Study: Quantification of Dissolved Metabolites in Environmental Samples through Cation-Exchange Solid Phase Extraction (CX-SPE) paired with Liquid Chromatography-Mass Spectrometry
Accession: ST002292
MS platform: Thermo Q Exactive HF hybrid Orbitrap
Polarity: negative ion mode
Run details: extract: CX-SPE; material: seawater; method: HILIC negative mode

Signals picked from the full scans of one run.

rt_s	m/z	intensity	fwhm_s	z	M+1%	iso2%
619	95.975	1.1e6	7	-	-	-
622	61.987	2.1e6	14	-	-	-
625	91.029	5.0e5	6	-	-	-
630	129.018	9.5e5	16	1	7	-
640	91.029	6.9e5	28	-	-	-
646	121.029	3.2e5	54	-	-	-
647	195.051	9.1e5	20	1	8	-
651	71.013	4.7e5	16	-	-	-
652	115.003	2.2e6	17	1	5	-
652	91.058	4.2e5	14	-	-	-
655	61.001	3.3e5	12	-	-	-
656	61.987	2.2e6	18	-	-	-
657	100.985	5.5e5	115	-	-	-
662	61.987	1.9e6	8	-	-	-
662	109.040	9.7e5	31	-	-	-
666	96.976	9.2e5	187	-	-	-
667	121.029	4.0e5	22	-	-	-
674	94.980	2.7e7	683	-	-	-
674	232.925	8.4e5	192	-	-	-
675	172.957	5.4e6	204	-	-	-
675	190.991	3.0e5	15	-	-	-
675	154.947	2.2e6	198	-	-	-
677	76.969	3.6e6	665	-	-	-
679	61.987	2.0e6	20	-	-	-
682	351.042	1.5e6	23	1	12	3
683	61.001	4.7e5	110	-	-	-
688	61.987	1.9e6	13	-	-	-
692	165.019	2.3e6	13	1	7	-
692	121.029	8.3e5	16	1	8	-
700	61.987	1.8e6	6	-	-	-
710	120.056	3.7e5	17	1	9	-
711	61.987	1.9e6	15	-	-	-
715	109.040	1.1e6	55	-	-	-
717	95.979	1.4e6	509	-	-	-
718	173.957	5.8e5	193	-	-	-
718	174.954	3.9e5	186	-	-	-
729	229.018	4.3e5	12	1	12	-
732	61.001	3.5e5	7	-	-	-
737	61.987	1.8e6	9	-	-	-
749	109.040	9.7e5	22	-	-	-
750	100.985	6.1e5	129	-	-	-
752	109.040	1.1e6	26	-	-	-
752	96.976	6.5e5	37	-	-	-
760	353.150	4.0e6	12	-	-	-
760	352.146	5.3e5	12	-	-	-
760	375.132	3.4e5	13	-	-	-
760	389.126	3.4e5	12	-	-	-
762	147.029	3.8e5	35	-	-	-
765	77.053	5.4e5	11	-	-	-
765	117.018	3.1e5	20	-	-	-
766	121.043	7.9e6	11	1	4	1
767	171.015	7.0e5	12	1	4	5
770	61.987	1.5e6	28	-	-	-
785	107.035	1.4e6	19	-	-	-
788	61.987	1.6e6	5	-	-	-
795	103.003	3.1e5	20	-	-	-
797	96.976	4.8e5	4	-	-	-
801	133.013	2.1e6	32	1	5	-
806	228.932	5.8e5	174	-	-	-
806	96.976	5.0e5	9	-	-	-
806	188.939	3.8e5	188	-	-	-
807	135.944	5.5e5	180	-	-	-
808	61.987	1.5e6	5	-	-	-
812	122.967	3.8e5	267	-	-	-
814	96.976	4.9e5	6	-	-	-
818	61.987	1.7e6	9	-	-	-
818	120.056	3.3e5	42	-	-	-
824	61.987	1.6e6	17	-	-	-
825	96.976	4.6e5	4	-	-	-
826	120.056	3.2e5	13	-	-	-
831	162.959	5.8e5	185	-	-	-
834	109.040	1.1e6	54	-	-	-
834	96.976	4.8e5	5	-	-	-
836	61.001	4.3e5	26	-	-	-
838	107.035	1.7e6	19	-	-	-
838	61.987	1.6e6	19	-	-	-
838	132.056	9.8e5	19	-	-	-
838	91.029	7.5e5	45	1	6	-
838	96.976	4.6e5	8	-	-	-
838	131.035	3.9e5	13	-	-	-
838	120.056	3.8e5	23	-	-	-
838	118.040	3.5e5	19	1	5	-
839	294.904	3.1e5	99	-	-	-
857	96.976	4.7e5	13	-	-	-
861	122.035	3.0e5	18	-	-	-
864	200.986	1.0e7	14	1	8	4
864	61.987	1.3e6	10	-	-	-
864	155.988	9.5e5	14	1	7	5
865	99.988	2.1e6	14	-	-	-
866	222.968	3.0e5	14	-	-	-
871	96.976	4.3e5	5	-	-	-
880	288.950	3.4e5	18	-	-	-
888	88.987	5.0e6	18	-	-	-
891	138.970	6.7e6	8	1	2	4
891	252.915	7.6e5	5	-	-	-
893	118.941	3.2e6	17	-	-	-
893	79.956	7.0e5	12	-	-	-
895	96.959	1.1e8	11	1	0	5
895	97.958	9.0e5	11	-	-	-
895	91.029	5.7e5	30	-	-	-
896	194.927	1.7e7	8	-	-	-
896	196.923	1.5e6	8	-	-	-
896	61.996	4.6e5	34	-	-	-
897	62.996	4.8e6	984	1	2	-
897	216.909	1.6e6	17	-	-	-
897	61.987	1.4e6	15	-	-	-
897	96.976	5.0e5	38	-	-	-
898	174.937	1.5e6	11	-	-	-
900	252.915	1.2e6	6	-	-	-
900	61.001	4.7e5	18	-	-	-
901	270.926	3.6e5	7	-	-	-
904	158.934	3.8e5	64	-	-	-
911	61.987	1.2e6	7	-	-	-
913	107.035	6.3e5	7	-	-	-
915	95.979	7.1e5	409	-	-	-
915	154.947	4.8e5	90	-	-	-
921	100.985	5.5e5	69	-	-	-
922	172.957	1.2e6	91	-	-	-
922	96.976	4.4e5	7	-	-	-
926	109.040	1.3e6	100	-	-	-
926	122.035	3.2e5	11	-	-	-
932	61.987	1.3e6	24	-	-	-
940	61.987	1.3e6	5	-	-	-
940	122.035	3.2e5	14	-	-	-
948	61.987	1.2e6	11	-	-	-
955	61.987	1.2e6	8	-	-	-
959	135.944	6.6e5	82	-	-	-
961	100.985	6.3e5	90	-	-	-
967	121.051	4.1e5	55	1	6	-
967	122.035	3.5e5	8	-	-	-
972	61.987	1.3e6	14	-	-	-
973	96.976	3.8e5	43	-	-	-
975	122.035	4.9e5	23	-	-	-
975	66.009	4.0e5	5	-	-	-
976	116.928	2.3e6	26	-	-	-
976	194.906	1.2e6	24	-	-	-
981	61.987	1.3e6	14	-	-	-
990	61.987	1.3e6	7	-	-	-
997	61.987	1.2e6	10	-	-	-
1003	96.976	3.6e5	6	-	-	-
1010	96.976	3.5e5	9	-	-	-
1017	61.987	1.3e6	15	-	-	-
1019	136.051	4.7e5	28	-	-	-
1019	120.056	4.3e5	161	-	-	-
1019	105.045	4.2e5	101	-	-	-
1019	134.035	3.7e5	26	-	-	-
1019	122.035	3.6e5	29	-	-	-
1022	61.987	1.2e6	7	-	-	-
1028	61.987	1.1e6	6	-	-	-
1032	134.035	3.9e5	37	-	-	-
1067	61.987	1.1e6	20	-	-	-
1072	122.035	4.4e5	27	-	-	-
1074	96.976	3.5e5	63	-	-	-
1079	122.035	3.4e5	8	-	-	-
1085	122.035	4.5e5	13	-	-	-
1096	96.976	3.4e5	5	-	-	-
1097	61.001	4.1e5	34	-	-	-
1100	61.987	1.3e6	34	-	-	-
1106	61.987	1.1e6	7	-	-	-
1107	96.976	3.9e5	18	-	-	-
1111	61.987	1.1e6	13	-	-	-
1125	61.987	1.1e6	30	-	-	-
1129	107.024	3.2e5	97	-	-	-
1129	124.051	3.1e5	38	-	-	-
1138	96.976	3.6e5	69	-	-	-
1160	122.967	3.7e5	284	-	-	-
1164	122.035	7.2e5	57	-	-	-
1164	118.040	5.9e5	71	-	-	-
1172	118.941	3.2e5	21	-	-	-
1187	124.051	3.5e5	34	-	-	-
1189	61.987	1.2e6	52	-	-	-
1191	61.001	3.8e5	35	-	-	-
1193	92.024	7.0e5	85	-	-	-
1193	136.051	6.6e5	29	-	-	-
1193	130.040	4.9e5	35	1	6	-
1198	96.976	3.3e5	26	-	-	-
1199	118.941	3.4e5	104	-	-	-
1210	100.985	6.8e5	217	-	-	-
1211	61.001	4.3e5	13	-	-	-
1214	156.012	8.5e6	727	1	7	-
1214	82.029	7.0e5	29	-	-	-
1214	96.976	3.5e5	43	-	-	-
1215	61.987	1.2e6	9	-	-	-
1219	122.035	8.2e5	56	-	-	-
1219	157.051	5.2e5	85	-	-	-
1219	159.067	4.9e5	83	-	-	-
1219	86.024	4.6e5	164	-	-	-
1219	90.009	4.1e5	20	-	-	-
1220	105.045	6.6e5	24	-	-	-
1220	124.051	4.9e5	83	-	-	-
1220	107.043	4.7e5	90	-	-	-
1220	158.008	4.1e5	516	-	-	-
1220	187.062	3.1e5	82	1	10	-
1222	61.987	1.1e6	35	-	-	-
1231	162.959	7.7e5	340	-	-	-
1231	118.040	6.1e5	79	-	-	-
1231	130.040	5.9e5	84	-	-	-
1231	82.040	5.7e5	228	-	-	-
1232	120.056	7.4e5	85	-	-	-
1232	228.932	6.8e5	298	-	-	-
1245	122.967	4.0e5	103	-	-	-
1245	188.939	3.4e5	298	-	-	-
1260	61.987	9.9e5	5	-	-	-
1265	122.035	7.8e5	7	-	-	-
1270	80.964	5.2e5	36	-	-	-
1271	106.040	8.7e6	123	-	-	-
1271	83.024	3.1e6	84	1	3	-
1271	109.040	3.1e6	91	-	-	-
1271	107.035	3.0e6	123	-	-	-
1271	91.029	1.7e6	91	-	-	-
1271	132.056	1.7e6	124	-	-	-
1271	145.051	1.3e6	83	-	-	-
1271	68.013	1.1e6	83	-	-	-
1271	136.051	1.1e6	83	1	5	-
1271	122.035	1.0e6	8	-	-	-
1271	148.051	1.0e6	84	-	-	-
1271	92.024	9.3e5	84	-	-	-
1271	134.035	9.1e5	83	-	-	-
1271	163.062	8.8e5	83	-	-	-
1271	131.035	8.5e5	84	1	8	-
1271	121.051	8.0e5	91	-	-	-
1271	120.056	7.7e5	27	1	9	-
1271	82.029	7.3e5	65	1	5	14
1271	105.045	7.3e5	67	-	-	-
1271	107.024	7.1e5	64	1	8	-
1271	95.024	6.3e5	83	-	-	-
1271	110.035	6.1e5	83	-	-	-
1271	150.067	5.8e5	90	-	-	-
1271	81.045	5.6e5	107	-	-	-
1271	171.067	5.4e5	123	-	-	-
1271	86.024	5.3e5	47	-	-	-
1271	123.055	5.2e5	123	-	-	-
1271	108.019	5.2e5	22	-	-	-
1271	133.051	4.9e5	86	-	-	-
1271	175.062	4.8e5	82	-	-	-
1271	98.024	4.7e5	124	-	-	-
1271	97.040	4.5e5	36	-	-	-
1271	121.040	4.2e5	84	-	-	-
1271	125.035	4.1e5	83	-	-	-
1271	162.067	4.0e5	36	1	11	-
1271	111.055	4.0e5	82	-	-	-
1271	138.066	3.9e5	82	-	-	-
1271	149.046	3.7e5	37	1	11	-
1271	147.067	3.6e5	90	-	-	-
1271	189.078	3.4e5	86	-	-	-
1271	152.046	3.3e5	36	-	-	-
1271	177.078	3.2e5	45	-	-	-
1271	137.035	3.1e5	83	-	-	-
1272	186.078	3.2e5	83	-	-	-
1275	61.001	4.3e5	20	-	-	-
1276	100.985	6.7e5	44	-	-	-
1276	135.944	4.6e5	166	-	-	-
1276	294.904	3.4e5	220	-	-	-
1287	61.987	1.2e6	30	-	-	-
1287	122.035	8.7e5	14	1	6	-
1287	66.009	5.8e5	22	-	-	-
1288	81.045	5.2e5	17	-	-	-
1288	96.976	3.4e5	35	-	-	-
